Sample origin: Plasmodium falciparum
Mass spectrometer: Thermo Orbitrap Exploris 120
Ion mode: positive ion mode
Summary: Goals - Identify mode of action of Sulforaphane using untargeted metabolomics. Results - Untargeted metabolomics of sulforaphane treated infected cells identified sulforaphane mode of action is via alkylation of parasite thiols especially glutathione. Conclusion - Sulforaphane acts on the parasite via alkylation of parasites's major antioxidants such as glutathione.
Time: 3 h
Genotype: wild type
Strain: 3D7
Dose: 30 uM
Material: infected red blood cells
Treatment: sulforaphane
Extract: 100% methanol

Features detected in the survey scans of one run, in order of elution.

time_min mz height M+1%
8.90 227.677 9.6e5 -
8.90 211.181 5.7e5 -
8.90 225.132 4.8e5 -
8.90 258.116 3.2e5 -
8.90 447.714 2.8e5 46
8.90 536.212 2.5e5 -
8.91 398.196 1.4e6 24
8.91 428.206 1.3e6 -
8.91 70.065 5.7e5 -
8.91 190.107 4.3e5 -
8.91 187.103 4.1e5 -
8.91 227.183 3.5e5 -
8.91 723.218 3.5e5 -
8.91 855.099 3.5e5 -
8.91 102.055 2.8e5 -
8.91 201.087 2.5e5 -
8.93 166.089 1.3e6 -
8.93 188.105 3.9e5 -
8.93 469.339 3.8e5 -
8.93 684.282 3.1e5 -
8.93 398.325 2.6e5 -
8.94 188.071 2.9e6 -
8.94 855.351 9.7e5 -
8.94 684.884 5.1e5 -
8.94 718.190 4.7e5 -
8.94 453.370 3.7e5 -
8.94 977.831 3.6e5 -
8.96 334.161 1.4e6 19
8.96 428.098 8.4e5 -
8.96 413.276 5.9e5 36
8.96 212.090 3.8e5 -
8.97 180.031 1.6e6 -
8.97 70.065 6.6e5 -
8.97 186.112 6.3e5 -
8.97 857.379 3.7e5 -
8.97 526.874 2.7e5 -
8.99 148.097 2.7e5 -
9.01 992.216 2.7e5 -
9.01 687.201 2.7e5 -
9.04 485.100 1.8e6 -
9.04 189.074 8.0e5 -
9.04 133.133 6.5e5 -
9.04 485.077 3.5e5 -
9.05 179.039 1.2e6 -
9.05 243.063 1.0e6 26
9.05 446.224 3.8e5 -
9.05 365.207 3.3e5 -
9.05 487.107 3.0e5 -
9.05 119.052 2.9e5 -
9.05 217.125 2.7e5 -
9.05 613.182 2.7e5 -
9.05 973.228 2.6e5 -
9.07 114.037 2.8e6 -
9.07 970.235 2.3e6 67
9.07 720.320 3.5e5 -
9.07 211.064 3.2e5 -
9.07 340.276 2.7e5 -
9.07 698.544 2.4e5 -
9.08 205.118 1.3e6 -
9.08 855.726 4.0e5 -
9.08 636.556 2.6e5 -
9.10 489.111 2.2e6 20
9.10 356.077 1.9e6 -
9.10 698.202 6.8e5 -
9.10 410.087 4.7e5 -
9.10 470.096 4.2e5 -
9.10 679.481 3.8e5 -
9.10 245.059 3.6e5 -
9.10 422.087 2.7e5 -
9.10 905.680 2.7e5 75
9.10 526.432 2.4e5 -
9.11 172.133 5.8e5 -
9.11 972.231 5.8e5 -
9.11 760.311 4.3e5 -
9.11 991.214 4.0e5 -
9.11 491.300 3.0e5 -
9.13 421.121 4.8e5 -
9.13 716.522 3.6e5 -
9.13 485.169 3.3e5 -
9.13 977.401 3.3e5 -
9.13 969.733 2.6e5 -
9.14 274.103 3.2e5 -
9.16 485.155 7.0e5 -
9.16 358.073 2.8e5 -
9.16 227.167 2.5e5 -
9.17 697.211 9.3e5 -
9.17 270.145 5.2e5 -
9.17 855.225 4.5e5 -
9.17 863.358 2.8e5 -
9.19 104.071 2.9e6 -
9.19 380.149 3.9e5 -
9.19 542.428 3.8e5 -
9.19 810.133 3.2e5 -
9.19 136.079 2.8e5 -
9.19 80.037 2.6e5 -
9.19 772.585 2.4e5 -
9.20 684.281 4.0e5 -
9.20 288.203 3.0e5 -
9.20 349.275 2.9e5 -
9.22 507.101 2.8e6 19
9.22 617.180 1.5e6 -
9.22 206.103 9.1e5 -
9.22 260.197 4.8e5 -
9.22 227.183 3.1e5 -
9.22 429.210 2.6e5 -
9.23 523.076 5.3e5 -
9.23 340.243 4.2e5 -
9.25 127.050 4.3e5 -
9.25 191.103 4.1e5 -
9.28 129.102 6.6e5 -
9.28 213.094 3.8e5 -
9.28 189.123 3.2e5 -
9.28 244.093 2.6e5 -
9.29 213.123 7.6e5 -
9.29 366.133 4.0e5 -
9.29 213.178 2.8e5 -
9.29 679.463 2.8e5 -
9.31 341.764 1.4e6 -
9.31 453.317 3.7e5 -
9.31 276.728 3.7e5 -
9.32 246.091 6.4e5 -
9.32 186.076 3.9e5 -
9.32 331.254 2.9e5 -
9.32 145.134 2.7e5 -
9.34 348.773 6.6e5 -
9.34 177.087 5.3e5 -
9.34 556.237 4.3e5 -
9.34 598.418 2.5e5 -
9.36 192.123 5.4e5 -
9.36 760.870 4.9e5 -
9.36 144.102 3.0e5 -
9.36 438.202 2.6e5 -
9.37 212.088 5.8e5 -
9.37 218.114 3.6e5 -
9.39 684.482 8.9e5 -
9.39 402.235 2.5e5 -
9.40 423.183 1.2e6 -
9.40 343.307 2.7e5 -
9.40 333.169 2.6e5 -
9.42 424.186 6.7e5 -
9.42 244.079 3.4e5 -
9.42 230.114 3.3e5 -
9.42 647.172 2.8e5 -
9.43 204.087 9.4e5 -
9.43 413.289 8.4e5 -
9.43 469.142 5.1e5 -
9.43 672.344 4.2e5 86
9.45 745.256 8.7e5 -
9.45 502.312 3.8e5 -
9.45 357.213 2.8e5 -
9.45 402.144 2.8e5 -
9.46 198.089 8.3e5 -
9.46 384.180 3.9e5 -
9.48 84.081 2.8e6 -
9.48 176.128 2.6e6 9
9.48 146.081 1.8e6 -
9.48 222.112 7.8e5 -
9.48 149.128 7.8e5 -
9.48 340.273 5.3e5 -
9.48 227.183 3.5e5 -
9.48 259.165 2.5e5 -
9.48 300.203 2.4e5 -
9.49 253.130 1.3e6 16
9.49 356.254 5.4e5 -
9.49 746.260 3.9e5 -
9.49 582.423 3.3e5 -
9.49 130.089 3.1e5 -
9.49 458.217 2.6e5 -
9.51 220.634 2.6e5 -
9.52 571.309 6.6e5 -
9.52 212.106 2.4e5 -
9.54 684.783 5.9e5 -
9.54 279.159 2.4e5 -
9.55 247.129 2.4e6 12
9.55 506.225 1.3e6 27
9.55 260.113 1.1e6 -
9.55 855.224 6.4e5 -
9.55 279.127 6.1e5 -
9.55 445.165 6.0e5 -
9.55 464.218 4.7e5 -
9.55 472.251 4.5e5 -
9.55 118.089 3.3e5 -
9.55 235.080 2.9e5 -
9.55 434.207 2.6e5 -
9.55 222.097 2.5e5 -
9.55 566.428 2.5e5 -
9.57 717.313 4.6e5 -
9.58 212.088 8.6e5 -
9.58 760.313 7.6e5 -
9.58 679.481 3.3e5 -
9.58 300.155 2.7e5 -
9.58 780.554 2.7e5 -
9.58 216.159 2.5e5 -
9.60 340.246 5.6e5 48
9.60 633.263 5.2e5 37
9.60 526.373 3.9e5 -
9.60 860.858 3.7e5 101
9.60 257.150 3.1e5 -
9.60 736.576 2.4e5 -
9.61 349.265 1.6e6 -
